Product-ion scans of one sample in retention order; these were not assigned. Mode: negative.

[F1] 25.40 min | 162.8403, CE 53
 ProductMz Height (%)
   61.9883         21
   91.9922          6
  134.0349          3
  162.8405        100

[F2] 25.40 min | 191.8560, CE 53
 ProductMz Height (%)
   60.0854          4
   61.9883        100
   91.9910          4
  145.8637         54
  163.8748         30
  191.8581          5

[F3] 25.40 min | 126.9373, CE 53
 ProductMz Height (%)
   66.1174          9
   82.9466        100
  114.4846         12

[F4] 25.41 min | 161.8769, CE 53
 ProductMz Height (%)
   54.0327         14
   63.0191         14
  143.8669        100
  161.8767         86

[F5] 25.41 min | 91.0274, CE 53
 ProductMz Height (%)
   50.9624         86
   53.0413         90
   57.9569         87
   59.8975         96
   60.0873         74
   68.9746         80
   78.0270        100
   85.8661         93

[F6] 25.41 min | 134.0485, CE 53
 ProductMz Height (%)
   50.6219         20
   54.7711         22
   57.0896         24
   89.3561         24
  107.0374         52
  134.0485        100

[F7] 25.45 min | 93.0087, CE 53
 ProductMz Height (%)
   58.3104         35
   63.2738         34
   65.0145         52
   82.5551         42
   93.0103        100

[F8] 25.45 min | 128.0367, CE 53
 ProductMz Height (%)
   51.9606          6
   74.9318          8
   86.9174          7
   91.9932         10
  128.0368        100

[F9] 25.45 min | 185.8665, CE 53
 ProductMz Height (%)
   57.9757          7
   61.9884        100
   68.0563          6
  139.8742         58
  157.8844         37

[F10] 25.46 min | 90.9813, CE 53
 ProductMz Height (%)
   52.8482         83
   64.6723         99
   72.2879        100
   78.2948         85
   86.5207         84

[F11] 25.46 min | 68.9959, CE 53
 ProductMz Height (%)
   56.2924         85
   56.5736         86
   63.0163         89
   64.8312        100

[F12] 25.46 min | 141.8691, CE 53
 ProductMz Height (%)
   58.1944         35
   61.9705         49
  141.8697        100

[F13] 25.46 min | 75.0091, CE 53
 ProductMz Height (%)
   56.8534         13
   59.8231         10
   60.5375         11
   75.0091        100

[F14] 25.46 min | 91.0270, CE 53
 ProductMz Height (%)
   60.9438         86
   61.2837         90
   77.8732        100

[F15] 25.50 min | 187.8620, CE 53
 ProductMz Height (%)
   61.9883        100
  141.8695         63
  159.8800         44
  187.8620          7

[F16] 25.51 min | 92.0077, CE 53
 ProductMz Height (%)
   51.7882         85
   52.6459         88
   61.6841         88
   61.9795         96
   62.3706         87
   85.4756        100

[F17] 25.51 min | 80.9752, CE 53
 ProductMz Height (%)
   52.0591         87
   52.2309         81
   57.4025        100
   60.6525         96

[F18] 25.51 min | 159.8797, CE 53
 ProductMz Height (%)
   61.9882         53
   91.9925         10
  141.8694        100
  159.8795         78

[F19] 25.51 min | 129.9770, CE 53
 ProductMz Height (%)
   61.9884        100
   62.0355          3
   62.9930          3
   91.9888          4

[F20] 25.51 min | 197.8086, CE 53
 ProductMz Height (%)
   51.9625          6
   52.8956          6
   61.9882        100
   65.8915          6
   81.8866          6
  109.0510          6
  119.9878          6
  160.8439          9
  162.8408         11

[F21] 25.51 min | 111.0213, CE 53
 ProductMz Height (%)
   57.9724         28
   91.9881         33
  111.0215        100

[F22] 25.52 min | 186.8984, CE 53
 ProductMz Height (%)
   61.9883        100
   91.9929          8
  106.9305          6
  122.8956         46
  141.1373          5

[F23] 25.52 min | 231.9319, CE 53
 ProductMz Height (%)
   54.0806          6
   61.9883        100
   91.9886          8
   99.9269         17
  104.8516          7
  112.0758          6
  169.9842          6

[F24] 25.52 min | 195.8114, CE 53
 ProductMz Height (%)
   59.9897         17
   61.9884        100
   73.9811         18
   91.9927         45
  103.9216         28
  160.8436         84
  195.8124         31

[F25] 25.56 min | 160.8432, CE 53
 ProductMz Height (%)
   56.6965          2
   86.7137          3
   91.5047          3
  110.0585          3
  111.8893          2
  115.6175          3
  160.8434        100

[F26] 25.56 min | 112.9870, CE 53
 ProductMz Height (%)
   68.9959        100
  112.9872          4

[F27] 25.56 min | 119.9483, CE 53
 ProductMz Height (%)
   61.9883        100
   76.1274          2
   89.0556          3
   91.9893          4
   97.5122          3

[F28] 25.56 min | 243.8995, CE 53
 ProductMz Height (%)
   61.9884        100
   89.9268          5
   91.9890          4
   91.9936          5
  111.0850          4
  132.9307          3
  243.8996          4

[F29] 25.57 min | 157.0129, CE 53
 ProductMz Height (%)
   52.1355         30
   57.4891         34
   58.6325         31
   63.7092         29
   68.5561         34
   68.7387         30
   69.1446         37
   80.1687         27
   89.0252        100
   93.1295         31
  118.6939         33
  126.8684         30
  141.3748         36

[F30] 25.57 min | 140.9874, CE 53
 ProductMz Height (%)
   52.9692         69
   58.8986         65
   59.0717         64
   59.9987         68
   60.9529         66
   62.9667         71
   66.0862         70
   67.9036         72
   67.9072         77
   72.0168         81
   72.0240         70
   73.9919         74
   76.0676         87
   79.9484        100
   85.9761         81
   97.9457         71
   98.9345         87
  103.9533         75
  107.0157         75
  108.9558         88
  109.8643         80
  110.0695         79
  110.9132         74
  124.0175         71
  124.1292         79
  126.0884         71
  131.1194         87
  138.9782         71

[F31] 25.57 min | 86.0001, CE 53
 ProductMz Height (%)
   67.7197         23
   86.0002        100

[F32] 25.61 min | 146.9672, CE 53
 ProductMz Height (%)
   61.9884        100

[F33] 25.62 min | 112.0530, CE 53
 ProductMz Height (%)
   52.1190          5
   54.8530          6
   60.0891          5
   72.4796          6
   88.2171          6
   90.6227          6
  112.0531        100

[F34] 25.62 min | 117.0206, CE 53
 ProductMz Height (%)
   73.0298        100
   91.9913         38
   99.9269         35

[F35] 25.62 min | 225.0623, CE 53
 ProductMz Height (%)
   61.9884        100
   66.9933         21
   69.9240         25
   87.9262         39
   91.9928         27
  104.9291         59
  104.9396         22

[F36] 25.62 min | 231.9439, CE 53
 ProductMz Height (%)
   61.9883        100
   92.9889          5
   99.9270         12
  135.8685          6
  223.1498          6
  230.2719          6

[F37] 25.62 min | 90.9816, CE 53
 ProductMz Height (%)
   51.7639         70
   62.6894         90
   64.7477         72
   70.4454        100
   71.5929         95

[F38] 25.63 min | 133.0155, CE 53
 ProductMz Height (%)
   68.9959        100
   71.0143         21
   90.9945         18
  115.0054         21

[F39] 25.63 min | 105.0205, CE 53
 ProductMz Height (%)
   59.0139        100
   74.2007         15
   74.4858         17
  105.0205         23

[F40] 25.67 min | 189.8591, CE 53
 ProductMz Height (%)
   61.9883        100
  143.8666         62
  161.8772         42
  189.8592          6

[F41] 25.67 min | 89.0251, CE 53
 ProductMz Height (%)
   57.2517          2
   71.0140          5
   89.0252        100

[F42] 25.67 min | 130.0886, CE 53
 ProductMz Height (%)
   61.9883         83
   88.0411         14
   91.9914          5
  130.0888        100

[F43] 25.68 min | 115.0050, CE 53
 ProductMz Height (%)
   58.1355         45
   66.2263         47
   67.8019         59
   71.0139         67
   86.8980         56
   91.9902        100
  101.8129         51

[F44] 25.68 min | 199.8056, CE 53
 ProductMz Height (%)
   55.0200          8
   61.9885         35
   91.9921         17
  162.8403        100
  164.8371         96
  199.8064         43

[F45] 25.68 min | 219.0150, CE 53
 ProductMz Height (%)
   61.9884         35
   68.9959        100
   71.0141         30
   88.9474         16
   89.9316         15
  154.9493         26
  201.8111         16

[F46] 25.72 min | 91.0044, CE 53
 ProductMz Height (%)
   53.9435         78
   56.3510         83
   58.8943         77
   59.4129        100
   59.8974         78
   61.3953         92
   84.3020         86

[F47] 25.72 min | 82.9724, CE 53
 ProductMz Height (%)
   55.7950         83
   62.1582         90
   63.3332         90
   75.5577         95
   75.9105        100

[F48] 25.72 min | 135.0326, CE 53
 ProductMz Height (%)
   50.9977          3
   65.0146         47
   66.0099         16
   89.0252          9
   92.0264        100
  135.0328         79

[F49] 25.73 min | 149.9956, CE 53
 ProductMz Height (%)
   54.0420         52
   91.9902        100
   96.8633         54
  119.9553         56

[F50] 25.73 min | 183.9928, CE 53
 ProductMz Height (%)
   57.9757         29
   68.9959        100
   69.9992         38
   86.8901          8
   91.9929         12
  113.9905         23

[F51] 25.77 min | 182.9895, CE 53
 ProductMz Height (%)
   68.9959        100
  112.9872         27

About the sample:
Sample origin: Mus musculus
Acquired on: Thermo Q Exactive Orbitrap
Run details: treatment: intracerebroventricular leptin; time: 4 h after injection; material: duodenum intestinal content; dose: 3 µg per mouse; sample source: Intestinal content; treatment group: Leptin
Study: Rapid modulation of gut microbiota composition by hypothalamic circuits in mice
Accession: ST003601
